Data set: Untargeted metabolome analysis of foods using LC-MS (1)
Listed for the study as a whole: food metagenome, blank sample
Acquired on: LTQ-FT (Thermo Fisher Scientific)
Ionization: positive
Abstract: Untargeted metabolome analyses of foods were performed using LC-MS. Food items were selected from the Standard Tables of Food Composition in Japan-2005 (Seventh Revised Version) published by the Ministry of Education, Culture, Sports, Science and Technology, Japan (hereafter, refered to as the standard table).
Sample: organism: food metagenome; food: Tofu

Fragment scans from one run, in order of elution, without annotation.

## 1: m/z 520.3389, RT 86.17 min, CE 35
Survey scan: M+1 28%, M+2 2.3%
mz,intensity
184.1115,609
376.3846,17
379.2946,10
484.7247,11
485.3937,20
502.5014,999

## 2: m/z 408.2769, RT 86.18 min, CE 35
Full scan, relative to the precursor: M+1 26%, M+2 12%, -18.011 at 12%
mz,intensity
121.1566,87
152.0662,151
180.0435,73
187.1660,247
189.0848,70
213.1274,108
215.2045,109
221.1920,41
225.0872,128
232.2378,215
243.2975,50
247.0476,97
255.1044,167
257.2683,649
276.3117,159
279.3443,47
283.1519,145
283.8599,219
286.9099,418
290.7434,118
315.2629,51
323.3509,327
326.0558,147
336.9663,104
341.3278,999
355.1482,382
359.0712,177
362.2908,509
364.1385,87
367.3578,416
372.8360,84
377.2221,74
390.3636,644
391.2628,335

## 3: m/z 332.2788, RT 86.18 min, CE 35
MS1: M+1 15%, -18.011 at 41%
mz,intensity
140.8760,400
155.0484,51
169.1547,104
173.2250,101
174.0138,58
189.1594,212
197.0284,227
211.2424,145
257.2923,86
261.1485,143
282.1021,94
283.1598,312
291.0348,238
297.0177,277
300.9157,999
314.0871,489
315.1642,903

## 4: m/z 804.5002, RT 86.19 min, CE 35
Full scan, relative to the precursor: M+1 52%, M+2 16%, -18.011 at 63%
mz,intensity
277.2346,45
357.1918,92
529.5060,132
530.4760,28
531.5287,44
551.3788,30
598.2880,58
609.5315,236
619.3683,140
626.0714,44
626.7079,39
627.4677,69
645.6353,127
654.5072,283
655.8477,100
661.8216,92
663.1628,358
663.8671,22
668.7008,149
670.2691,19
672.1420,74
680.3938,126
685.6368,80
686.4938,239
687.1207,167
696.3570,101
700.7664,165
750.3879,334
756.4611,66
768.4038,999
786.4714,952
787.2950,185

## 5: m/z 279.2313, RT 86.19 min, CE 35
mz,intensity
94.9672,95
109.0051,64
111.0114,34
121.0287,55
123.0032,150
135.0496,98
137.0358,158
147.0164,73
149.0579,130
151.1235,171
154.8924,36
159.0587,43
161.0939,65
163.1534,122
165.1366,69
173.0291,66
175.1075,39
177.2222,97
179.0642,128
187.1629,56
191.2245,87
192.9681,48
195.1783,151
201.2331,69
203.2182,58
204.8061,232
209.1704,173
215.0762,46
219.2589,39
221.1836,221
223.1583,190
235.0508,85
237.2958,119
243.2734,730
261.2871,999
262.7827,72

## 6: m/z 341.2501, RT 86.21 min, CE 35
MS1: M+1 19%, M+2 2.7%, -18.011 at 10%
mz,intensity
121.0448,27
135.0491,27
143.0430,11
149.1487,21
211.1497,13
245.2699,45
247.2769,86
259.1748,18
271.1301,11
305.2266,23
323.2961,999

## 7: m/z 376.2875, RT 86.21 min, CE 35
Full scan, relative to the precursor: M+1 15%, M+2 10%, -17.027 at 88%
mz,intensity
146.1548,12
171.1224,27
177.0786,83
183.0539,22
187.9372,37
211.0255,65
219.0390,22
220.9764,75
228.9277,27
235.2953,36
238.0594,26
243.2299,39
250.9759,60
261.0421,48
267.1165,52
272.0080,19
278.1301,36
287.2416,60
289.2401,11
293.2007,90
297.0327,48
308.2772,58
309.1473,50
313.3148,34
317.7900,46
326.2645,45
327.2208,141
335.0403,74
339.8512,35
341.3013,999
348.2049,91
352.8026,31
355.2934,17
359.3315,126
364.1903,35
366.7282,73

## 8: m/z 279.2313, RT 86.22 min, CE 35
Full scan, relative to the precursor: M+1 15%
mz,intensity
94.9716,109
109.0673,46
120.8479,35
123.0036,124
132.9504,40
135.0191,78
137.0154,87
147.1185,61
148.8822,105
150.9472,164
155.1474,35
156.8392,32
159.0900,81
160.9253,48
163.1434,130
165.1203,129
166.8794,223
173.0290,100
177.1461,57
179.0705,103
181.1079,117
182.9515,41
187.1539,62
195.1708,117
196.9475,48
203.1559,101
204.8135,255
207.1821,34
209.0663,282
219.1030,123
221.0929,272
223.1628,322
234.9451,118
237.1879,97
243.1652,561
261.2845,999

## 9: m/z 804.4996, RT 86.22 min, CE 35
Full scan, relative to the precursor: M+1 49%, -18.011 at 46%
mz,intensity
251.1139,18
295.1583,81
311.0970,34
330.7195,15
352.9863,26
410.4464,27
450.2729,29
481.3019,25
529.5090,64
535.3906,28
541.9802,35
545.5947,31
569.2679,40
573.8149,30
587.6028,21
589.7980,37
607.5767,14
627.4706,170
630.2227,33
645.4822,99
646.6132,26
654.7282,90
663.3801,108
668.6139,17
670.3486,195
672.3016,146
683.4546,16
686.4647,97
694.0146,29
725.2313,84
732.6108,52
742.9028,33
750.4092,119
768.5184,633
786.3750,999
787.2589,165

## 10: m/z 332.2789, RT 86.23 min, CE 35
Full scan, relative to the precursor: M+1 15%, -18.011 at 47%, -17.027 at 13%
mz,intensity
123.0789,48
135.0057,67
159.1313,41
160.9688,65
162.8922,99
169.0056,32
179.2055,32
180.9463,193
193.0168,62
196.1915,38
209.0899,45
218.9614,20
221.1757,41
225.0664,65
226.0117,59
236.8182,131
240.7861,272
254.1669,51
278.7686,130
282.9604,20
297.1888,93
300.8002,146
313.9320,670
314.7528,999
315.3540,298

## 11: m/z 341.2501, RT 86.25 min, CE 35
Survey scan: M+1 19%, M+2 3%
mz,intensity
109.0935,12
121.0392,20
135.0685,38
148.9050,13
156.9713,12
163.0356,13
165.1194,16
173.0997,10
183.0629,18
187.0472,23
217.1484,18
245.1206,43
247.1429,87
299.2857,36
305.1992,30
323.3310,999

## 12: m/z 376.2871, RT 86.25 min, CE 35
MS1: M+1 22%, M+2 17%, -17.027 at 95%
mz,intensity
140.8294,15
153.0601,35
247.2434,35
285.2674,27
326.7314,51
328.9517,12
332.2765,98
341.3725,999
358.1060,29
359.1472,272

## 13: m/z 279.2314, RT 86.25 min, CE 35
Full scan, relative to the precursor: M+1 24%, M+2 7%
mz,intensity
95.0011,52
108.9732,95
121.0228,76
122.9626,144
133.0699,78
135.0531,57
137.0385,145
148.9862,107
150.9303,103
160.9575,76
163.1619,47
165.0178,176
166.8823,106
169.0156,76
173.1701,128
177.1606,107
179.1000,159
181.0345,76
183.1178,42
187.1864,85
191.1118,128
194.9543,146
197.1181,123
201.1202,83
203.0904,98
205.1532,139
207.1797,71
209.0925,184
219.2368,84
221.1722,175
223.1799,261
233.0618,51
234.9698,65
237.0922,96
243.2426,494
261.2492,999

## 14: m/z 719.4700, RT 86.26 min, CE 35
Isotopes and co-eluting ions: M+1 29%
mz,intensity
251.2258,102
311.7608,58
317.2119,128
333.2906,307
335.1508,217
351.2953,169
353.3491,316
367.4212,148
389.3016,203
409.4594,264
419.6694,130
439.2795,115
449.6689,160
459.6861,79
535.4429,178
541.3943,66
547.9698,121
549.1269,64
563.5255,73
579.6933,199
580.8514,222
593.6691,365
605.6501,194
607.6345,126
608.7097,64
618.7914,99
621.4318,999
637.4623,377
649.5834,356
652.3736,76
659.3735,172
661.5773,271
681.4314,96
701.4338,780
702.2750,76
703.5701,96

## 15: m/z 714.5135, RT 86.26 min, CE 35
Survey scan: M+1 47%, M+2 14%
mz,intensity
238.1894,285
413.3634,290
441.6646,185
474.9670,185
488.8972,266
490.5925,317
498.4910,117
526.3599,137
560.0538,120
563.1697,306
568.0430,242
580.5102,145
585.7134,236
594.0568,138
622.8527,231
627.2261,115
647.5728,94
653.7928,121
666.3278,238
678.0164,435
679.4484,914
687.7510,298
695.2855,542
696.6589,999
697.5778,728

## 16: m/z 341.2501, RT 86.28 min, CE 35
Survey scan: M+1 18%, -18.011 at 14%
mz,intensity
109.0109,12
121.0320,24
149.0898,21
157.0300,12
168.8558,16
173.0914,19
186.9489,13
211.1267,14
217.2624,16
245.1342,22
247.1691,76
271.1550,11
299.1381,20
305.3236,28
323.2958,999

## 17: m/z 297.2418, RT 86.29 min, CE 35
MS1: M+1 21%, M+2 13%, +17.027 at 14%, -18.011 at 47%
mz,intensity
123.0394,28
148.9014,14
163.1308,18
169.1225,27
183.1343,38
197.0750,77
203.2138,13
211.1083,44
221.1847,24
223.2011,11
227.0491,12
237.1584,19
239.1681,110
241.1465,12
243.2313,42
251.0684,16
254.9643,23
279.1732,999
287.3110,12

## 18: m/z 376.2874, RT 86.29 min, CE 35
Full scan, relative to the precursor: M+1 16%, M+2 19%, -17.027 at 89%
mz,intensity
136.9763,67
145.1364,20
147.9881,34
152.9979,16
157.0506,40
173.0157,12
176.0922,10
215.1605,33
241.1606,65
285.2777,42
300.8862,21
302.0895,16
304.2099,29
315.0958,22
316.2346,25
319.1866,46
325.2252,24
327.1570,134
328.7099,36
335.1654,46
339.3954,19
340.6649,135
341.3733,999
342.1415,15
344.0330,40
345.3083,108
349.2657,17
355.3043,44
359.3188,113

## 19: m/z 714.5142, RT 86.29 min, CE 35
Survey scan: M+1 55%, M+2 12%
mz,intensity
427.2512,309
428.6925,189
457.0840,284
473.3299,438
563.4028,208
575.5837,418
585.3248,314
651.5549,999
660.7325,500
668.0714,420
669.0859,390
677.5234,351
681.5635,95
696.6238,224

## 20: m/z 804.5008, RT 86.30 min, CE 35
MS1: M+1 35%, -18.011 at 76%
mz,intensity
279.1686,283
507.5173,105
529.6440,441
562.7165,110
587.3107,246
609.7254,180
614.6221,131
627.2941,196
663.3947,136
670.0721,88
670.6866,261
671.7535,70
686.1167,111
725.5264,189
750.6342,96
767.8520,582
768.6035,284
786.2505,999
787.0189,47

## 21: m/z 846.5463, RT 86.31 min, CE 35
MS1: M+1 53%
mz,intensity
297.3303,12
381.9487,16
412.0945,11
510.4772,40
534.2615,11
537.1934,14
583.3358,10
688.5030,652
706.5426,17
714.0042,25
714.8419,19
728.5805,374
730.5739,38
731.2659,15
735.3052,35
746.5943,20
747.7779,14
748.4133,17
792.4593,160
801.8924,26
803.6547,13
810.4581,718
811.1288,30
828.5796,999

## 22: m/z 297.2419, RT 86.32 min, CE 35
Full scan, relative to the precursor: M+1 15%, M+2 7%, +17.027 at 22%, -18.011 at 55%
mz,intensity
109.1313,31
122.9527,17
137.0920,10
152.9855,13
179.0912,37
183.0252,17
195.0592,11
197.1554,40
209.1956,25
211.0627,29
225.0848,20
237.2758,57
239.0793,141
251.2817,10
253.1482,11
255.9858,25
257.1003,10
261.2541,49
267.3273,13
277.0365,12
279.2178,999
280.0087,23
287.7523,16

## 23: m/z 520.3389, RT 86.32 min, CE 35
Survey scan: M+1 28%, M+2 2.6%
mz,intensity
167.0606,25
183.0090,13
184.0981,729
185.0367,185
272.2092,11
281.0031,14
293.3531,35
317.0283,12
335.3674,18
349.3491,12
384.9619,12
389.2068,27
391.2898,13
423.1647,14
429.4898,11
433.4332,33
441.4629,11
454.0126,13
472.0788,13
480.1726,15
485.3913,52
488.9987,12
499.4459,20
502.5739,453
503.5193,999

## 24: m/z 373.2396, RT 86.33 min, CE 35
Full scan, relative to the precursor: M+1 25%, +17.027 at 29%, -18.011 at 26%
mz,intensity
119.0899,21
133.1726,25
135.0862,13
147.0383,10
169.0867,25
214.2233,26
223.0844,105
225.2217,32
227.9266,18
228.8938,66
248.1450,23
265.2194,51
271.1787,28
273.7278,50
277.2342,18
278.9689,43
281.1398,261
295.2993,14
301.1024,54
306.0977,11
309.2125,51
324.0574,40
330.0044,96
337.2521,165
354.3468,13
355.3225,999
356.1815,16

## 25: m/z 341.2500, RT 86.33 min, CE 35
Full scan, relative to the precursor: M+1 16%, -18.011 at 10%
mz,intensity
168.0158,16
187.1464,30
247.2656,20
249.2433,29
274.9474,10
294.1713,19
301.2353,33
305.1863,18
307.2338,47
315.1750,14
317.1484,11
325.2112,999

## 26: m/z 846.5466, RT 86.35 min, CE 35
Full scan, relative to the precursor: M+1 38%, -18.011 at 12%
mz,intensity
253.9039,14
359.0046,31
552.5421,19
590.5463,11
604.4192,17
685.1811,11
688.4698,525
706.6008,11
727.9122,30
728.5485,270
730.3615,16
746.3702,48
792.6866,108
800.0809,74
809.9896,33
810.5972,310
815.8522,16
827.9684,81
828.6122,999

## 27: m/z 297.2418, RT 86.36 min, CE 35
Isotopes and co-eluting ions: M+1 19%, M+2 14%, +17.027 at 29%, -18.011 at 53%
mz,intensity
126.9929,13
137.1157,24
146.8910,22
171.1661,12
183.2023,11
197.2276,69
199.2465,23
211.1496,56
213.1240,30
221.0934,15
223.2774,14
226.9886,31
233.1939,16
237.1800,51
239.0866,78
250.9962,13
255.1410,17
279.2537,999

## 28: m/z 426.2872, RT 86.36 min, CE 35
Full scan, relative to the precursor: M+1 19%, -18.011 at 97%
mz,intensity
121.1564,39
125.0797,59
161.0269,39
163.1084,35
191.1461,19
216.2265,53
220.9442,20
241.9947,101
243.1303,49
245.1107,37
252.1176,32
256.1748,79
263.0867,38
280.1211,62
281.3100,98
285.0924,28
296.8931,32
303.2293,34
313.2179,43
329.7786,19
331.9910,19
345.9468,28
368.3161,33
372.1005,56
373.2335,19
377.4331,80
380.0597,77
385.1657,48
388.1199,19
389.1955,83
390.2824,37
391.1779,38
395.9741,32
408.3064,999
409.3704,133
416.9247,30

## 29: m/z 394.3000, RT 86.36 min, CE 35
mz,intensity
127.0329,29
146.9847,29
152.0908,18
152.9649,65
161.0282,25
190.9370,47
211.0619,18
212.9413,18
215.1176,21
264.2771,27
285.0180,29
308.1213,29
310.3762,29
311.3678,23
344.8941,67
348.2172,29
349.8697,14
351.3147,36
353.3257,85
357.9832,66
358.8788,38
363.2301,62
367.8852,29
376.3149,999
377.2904,321
384.9342,40

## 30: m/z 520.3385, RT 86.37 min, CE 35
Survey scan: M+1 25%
mz,intensity
166.0317,16
166.8017,12
184.0827,623
185.0807,194
274.3455,16
281.7269,24
299.2637,54
318.0116,49
399.2322,25
401.3421,22
417.9579,16
423.4022,13
442.4064,32
443.2857,19
444.9377,27
447.2171,16
461.5493,32
477.2997,23
480.0911,22
493.2437,19
502.4225,446
503.4553,999
520.3397,11

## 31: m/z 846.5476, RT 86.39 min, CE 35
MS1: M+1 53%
mz,intensity
550.4491,14
647.6712,12
675.3968,14
688.4860,916
714.3591,10
728.5446,432
745.7340,32
746.5743,59
784.2668,16
792.5726,214
809.8965,61
810.6767,491
828.4563,999

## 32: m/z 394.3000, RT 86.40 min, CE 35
mz,intensity
121.0649,40
137.1308,74
155.1372,54
157.1123,58
158.8824,115
164.1611,32
169.0126,336
194.9885,166
197.0947,72
243.2287,133
244.0821,277
256.0456,73
275.9608,496
279.8042,217
298.2498,120
306.8642,224
309.2845,86
313.1021,52
323.7446,151
337.1529,154
340.2233,63
341.1837,148
347.1383,60
348.4039,153
350.0869,111
353.3833,260
362.9996,161
376.2073,999
377.0583,713
385.1348,105

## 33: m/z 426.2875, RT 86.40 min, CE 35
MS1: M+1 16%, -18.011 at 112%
mz,intensity
147.0145,19
169.1347,30
174.0424,50
205.1176,32
227.2719,49
284.1470,114
306.1442,21
314.7879,24
323.9672,19
330.0891,24
331.3057,26
332.2538,38
338.3478,16
339.2493,118
339.9711,18
347.2769,57
348.1067,36
352.1251,51
360.8451,49
361.9186,80
363.0294,30
376.6681,22
377.4043,36
380.2694,156
381.9254,30
383.3427,43
384.9654,42
389.9655,35
391.1081,178
393.4007,32
395.2660,58
398.0630,82
408.1779,999
409.3042,141
411.4028,87
417.8526,21

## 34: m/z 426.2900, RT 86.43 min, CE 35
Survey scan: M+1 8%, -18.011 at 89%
mz,intensity
120.8505,39
145.1564,55
164.9925,26
186.1851,106
187.1010,41
206.0514,54
211.2135,54
223.8779,23
224.8650,32
231.1844,86
239.1072,41
252.1023,97
254.9418,105
259.0800,53
261.0858,28
281.1815,270
282.2571,110
283.3395,24
295.0946,30
321.2155,50
342.9684,23
367.4270,30
370.6518,77
374.7199,30
377.1248,48
380.0624,112
383.1319,112
385.9508,102
390.3798,210
391.1772,96
408.2374,999
409.0952,372
420.3949,28

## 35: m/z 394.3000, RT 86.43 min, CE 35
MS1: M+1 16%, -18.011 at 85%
mz,intensity
132.8839,246
162.1934,85
170.9351,170
185.0416,297
197.0084,76
198.9960,361
213.1091,106
243.0201,464
247.0045,252
263.9399,113
306.2597,136
309.0161,365
322.8106,174
323.8440,62
327.1021,394
338.1619,161
341.3937,999
345.1894,567
349.1699,130
351.8136,84
353.2047,148
358.0701,913
363.0916,145
365.6786,294
376.3922,748
377.2812,705

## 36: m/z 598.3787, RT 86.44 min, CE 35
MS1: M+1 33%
mz,intensity
228.7969,14
239.2649,22
252.2818,22
266.0349,20
334.9145,42
342.3511,15
353.2189,32
355.3669,18
383.0072,18
397.4677,19
401.2253,999
418.2712,13
435.7785,13
441.5285,53
492.1403,31
527.3261,12
530.2306,13
551.0061,10
552.9191,62
554.4212,58
562.5923,120
563.3760,23
566.9464,31
580.4440,82
581.3574,27
583.4604,13

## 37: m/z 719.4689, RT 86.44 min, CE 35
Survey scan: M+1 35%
mz,intensity
275.2637,138
335.3522,518
336.2462,483
336.9840,309
351.4240,906
353.1146,306
389.1122,489
391.3424,365
405.0057,328
431.4916,701
447.1848,165
463.3791,179
535.1638,152
561.5037,428
563.5516,281
579.4044,271
592.5235,340
603.5490,125
605.1735,353
607.5820,913
617.8762,182
619.4686,406
621.5024,999
622.5768,703
624.4730,381
628.8634,273
632.5975,279
637.5117,315
638.8053,299
649.7686,250
657.4026,125
673.9608,200
675.2982,455
688.8199,372
701.3829,391
703.5498,197

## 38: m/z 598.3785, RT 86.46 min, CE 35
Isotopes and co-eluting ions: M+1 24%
mz,intensity
179.9742,16
238.9939,15
261.9329,23
297.1619,18
335.2921,57
401.2574,999
458.1515,28
465.2396,16
468.2460,17
479.6915,13
483.2278,21
508.4565,15
526.5198,35
563.3741,20
580.6061,32
581.3997,18

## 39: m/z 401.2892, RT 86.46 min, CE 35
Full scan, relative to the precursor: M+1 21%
mz,intensity
123.0149,10
126.9203,17
237.2766,40
239.0478,272
255.0237,13
293.3002,15
334.3678,120
335.2296,999
365.2044,24
370.2233,27
383.1801,201
392.7882,13

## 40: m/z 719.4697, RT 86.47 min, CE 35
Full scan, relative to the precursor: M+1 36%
mz,intensity
325.0231,71
329.1089,49
333.0320,130
335.2993,114
349.2343,54
351.3419,225
353.2824,80
354.4341,132
367.1445,54
389.2258,140
391.2751,277
407.2771,179
409.3245,154
419.4841,48
423.2133,52
463.2880,136
521.2569,112
555.2628,87
563.3817,131
579.6900,58
580.5880,57
605.5047,162
606.9903,296
607.6282,161
608.7327,85
619.4389,559
620.3521,70
621.5821,999
622.7180,215
632.3666,74
637.5500,328
649.7099,159
673.6830,73
683.4925,66
686.7955,59
701.6891,208
